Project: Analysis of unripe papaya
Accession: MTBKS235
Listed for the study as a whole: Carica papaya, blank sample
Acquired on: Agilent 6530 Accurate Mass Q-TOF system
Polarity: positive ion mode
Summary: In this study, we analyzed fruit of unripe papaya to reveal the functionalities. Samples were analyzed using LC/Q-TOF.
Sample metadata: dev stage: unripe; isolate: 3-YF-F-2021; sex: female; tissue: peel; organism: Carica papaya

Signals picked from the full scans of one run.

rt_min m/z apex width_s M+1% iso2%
1.73 147.112 1.5e4 4 9 -
1.73 130.087 5.2e3 4 - -
1.73 131.129 1.9e4 8 9 -
1.73 145.144 6.2e3 9 - -
1.73 147.030 3.2e3 3 - -
1.74 156.076 9.6e3 3 - -
1.75 175.118 2.4e4 10 - -
1.77 164.073 1.1e4 8 10 6
1.78 208.883 4.1e3 3 - -
1.78 442.795 3.3e3 3 - -
1.79 122.924 3.9e4 3 - -
1.80 290.847 3.0e4 3 6 31
1.80 189.159 2.0e4 6 - -
1.80 542.730 1.1e4 3 8 51
1.80 458.768 7.7e3 3 - -
1.80 274.873 5.9e3 3 - -
1.80 526.756 4.2e3 3 - -
1.80 206.885 1.8e4 3 - -
1.80 460.767 3.9e3 3 - -
1.80 352.816 3.4e3 3 - -
1.80 124.923 6.0e3 3 - -
1.81 959.965 3.4e3 7 28 -
1.82 292.934 6.3e3 1 - -
1.82 376.895 3.6e3 2 - -
1.83 208.972 2.7e4 2 7 16
1.84 378.981 1.3e4 2 - -
1.84 213.075 3.7e3 6 - -
1.85 262.068 1.3e4 2 - -
1.85 381.078 6.2e3 3 - -
1.85 215.101 3.4e3 4 - -
1.85 222.029 4.2e3 2 - -
1.86 171.016 1.4e4 3 8 -
1.86 304.149 1.3e4 5 16 -
1.86 185.031 4.4e3 2 - -
1.86 228.007 3.3e3 5 - -
1.86 319.033 1.0e4 5 18 16
1.87 224.112 1.6e4 3 11 -
1.87 206.102 5.8e3 2 - -
1.87 337.170 3.3e3 3 - -
1.87 393.090 3.1e3 5 - -
1.87 333.068 2.8e4 2 13 13
1.87 106.050 1.9e4 5 - -
1.87 318.027 3.1e3 4 - -
1.88 87.055 5.2e4 6 - -
1.88 481.085 4.7e3 5 24 13
1.88 133.060 8.8e5 5 - -
1.88 116.034 5.9e4 5 6 -
1.88 184.072 2.9e4 5 8 -
1.88 220.081 2.5e4 6 13 -
1.89 60.045 4.6e3 5 - -
1.89 259.092 5.4e4 6 - -
1.89 74.024 1.4e4 6 - -
1.89 88.042 1.1e4 6 - -
1.89 238.091 1.1e4 6 - -
1.89 131.052 6.4e3 6 - -
1.90 134.059 5.5e4 6 14 -
1.90 296.115 4.9e4 6 - -
1.90 218.067 4.1e3 6 - -
1.90 101.071 3.9e3 6 - -
1.90 106.110 3.4e3 6 - -
1.90 147.076 1.5e5 6 - -
1.90 130.049 9.6e4 6 - -
1.90 260.094 7.3e3 7 - -
1.91 295.113 3.8e5 6 - -
1.91 277.102 8.4e4 6 15 -
1.91 105.110 3.6e4 6 - -
1.91 297.117 9.0e3 6 13 -
1.91 250.092 5.2e3 5 - -
1.91 258.110 4.1e3 6 - -
1.92 211.070 8.2e3 7 - -
1.92 234.097 5.6e3 7 - -
1.92 104.107 6.1e5 6 - -
1.92 84.044 9.8e3 6 - -
1.92 74.058 3.7e3 4 - -
1.92 120.065 2.1e4 6 - -
1.92 268.110 9.3e3 1 - -
1.93 60.081 3.6e3 6 - -
1.94 309.129 9.6e4 7 - -
1.94 102.055 1.1e4 7 - -
1.95 252.107 8.0e3 8 - -
1.95 280.994 4.0e3 3 - -
1.95 264.107 3.8e3 6 - -
1.96 148.061 6.9e4 6 7 2
1.96 105.073 5.9e3 5 - -
1.96 273.107 5.9e3 8 - -
1.96 332.966 3.7e3 7 - -
1.96 291.118 9.3e3 7 - -
1.96 174.969 4.5e3 5 - -
1.96 295.011 3.1e3 5 - -
1.97 298.063 6.8e3 3 - -
1.97 104.070 9.5e4 5 - -
1.97 310.123 2.5e4 6 17 4
1.97 282.117 1.0e4 7 16 -
1.97 86.060 8.1e3 5 - -
1.97 414.045 4.6e3 7 - -
1.97 385.091 4.6e3 6 - -
1.97 266.123 3.6e5 6 11 3
1.97 475.176 1.4e4 5 - -
1.97 203.149 3.8e3 4 - -
1.98 248.112 5.8e4 6 13 -
1.98 113.964 6.8e3 11 - -
1.98 199.024 4.0e3 8 - -
1.98 294.003 3.9e3 7 - -
1.99 476.168 7.0e3 5 22 -
1.99 292.105 5.8e3 7 - -
1.99 233.982 3.5e3 8 - -
1.99 204.086 3.3e3 3 - -
2.00 922.010 1.3e5 21 - -
2.00 230.101 3.9e3 6 - -
2.00 490.176 6.5e3 5 23 -
2.00 216.979 4.2e3 8 - -
2.01 98.984 1.2e4 18 - -
2.01 325.112 1.2e4 6 - -
2.01 446.185 6.1e3 4 22 -
2.01 495.020 4.2e3 7 - -
2.01 163.059 7.2e3 3 - -
2.01 261.057 5.9e3 4 - -
2.01 97.028 5.5e3 5 - -
2.01 129.065 3.3e3 5 - -
2.02 198.095 6.3e3 3 - -
2.02 180.085 5.3e3 3 - -
2.02 541.142 3.5e3 4 52 -
2.02 360.149 2.9e4 6 15 5
2.02 127.038 1.5e4 6 - -
2.02 145.049 1.2e4 7 10 -
2.02 85.029 6.2e3 7 - -
2.02 177.062 4.0e3 4 - -
2.02 275.998 3.3e3 4 - -
2.02 365.104 3.3e3 5 - -
2.02 370.083 6.4e3 4 36 -
2.02 381.078 4.7e3 3 - -
2.02 236.112 3.8e3 7 - -
2.03 138.055 2.4e5 5 - -
2.03 160.096 8.5e3 5 - -
2.04 343.122 4.2e3 6 - -
2.04 139.058 2.1e4 5 10 -
2.05 116.071 7.8e4 5 7 -
2.09 134.080 6.7e3 6 - -
2.11 112.076 2.5e4 6 9 -
2.11 70.066 1.9e4 7 - -
2.11 129.102 6.5e3 6 - -
2.11 205.083 4.3e3 6 - -
2.11 349.207 8.3e3 5 - -
2.12 175.107 5.7e5 6 8 1
2.12 278.123 3.2e3 7 - -
2.13 132.121 3.5e3 5 - -
2.13 253.118 3.4e3 9 - -
2.14 293.170 2.1e4 9 - -
2.14 114.091 8.9e3 6 - -
2.14 296.132 4.9e3 11 - -
2.14 337.160 8.2e4 9 16 -
2.14 131.118 3.8e4 6 - -
2.14 319.149 1.1e4 9 18 -
2.16 294.174 4.0e3 8 - -
2.20 182.982 3.1e3 14 - -
2.21 133.061 4.5e3 7 - -
2.21 122.964 7.4e3 26 - -
2.23 81.938 4.9e3 23 - -
2.23 193.929 4.0e3 19 - -
2.24 174.076 1.0e4 5 - -
2.24 150.078 3.2e3 6 - -
2.27 140.954 4.4e3 86 - -
2.30 249.072 5.4e3 5 - -
2.30 130.967 3.4e3 16 - -
2.31 175.976 3.9e3 19 - -
2.34 189.122 3.7e3 4 - -
2.34 280.139 2.7e4 11 14 3
2.36 922.010 1.4e5 21 20 3
2.36 121.051 3.3e4 21 8 -
2.37 158.001 4.4e3 19 - -
2.37 142.964 3.5e3 5 - -
2.38 172.977 8.2e3 5 10 -
2.38 97.969 7.3e3 255 - -
2.38 262.128 1.0e4 10 18 -
2.39 128.951 5.6e3 46 - -
2.39 189.991 3.6e3 3 - -
2.40 72.081 1.8e4 6 - -
2.40 126.969 3.4e3 6 - -
2.42 118.086 6.2e4 6 7 -
2.44 139.977 3.3e3 8 - -
2.45 277.971 5.1e3 7 - -
2.45 293.008 4.0e3 8 - -
2.46 322.968 8.5e3 7 - -
2.47 321.961 1.2e4 8 - -
2.47 229.974 2.2e4 9 12 -
2.47 924.014 5.0e3 21 - -
2.48 113.964 8.8e3 12 - -
2.49 72.938 4.9e3 40 - -
2.52 502.115 4.4e3 13 - -
2.67 182.981 3.5e3 3 - -
2.69 96.961 3.9e3 228 - -
2.72 922.010 1.5e5 21 20 -
2.72 121.051 3.5e4 21 - -
2.73 206.065 3.1e4 6 10 -
2.73 141.958 2.6e4 229 - -
2.73 256.129 6.8e3 5 22 -
2.73 160.059 3.5e3 7 - -
2.74 158.965 1.8e4 228 - -
2.75 274.092 1.2e4 7 - -
2.75 158.001 4.7e3 97 - -
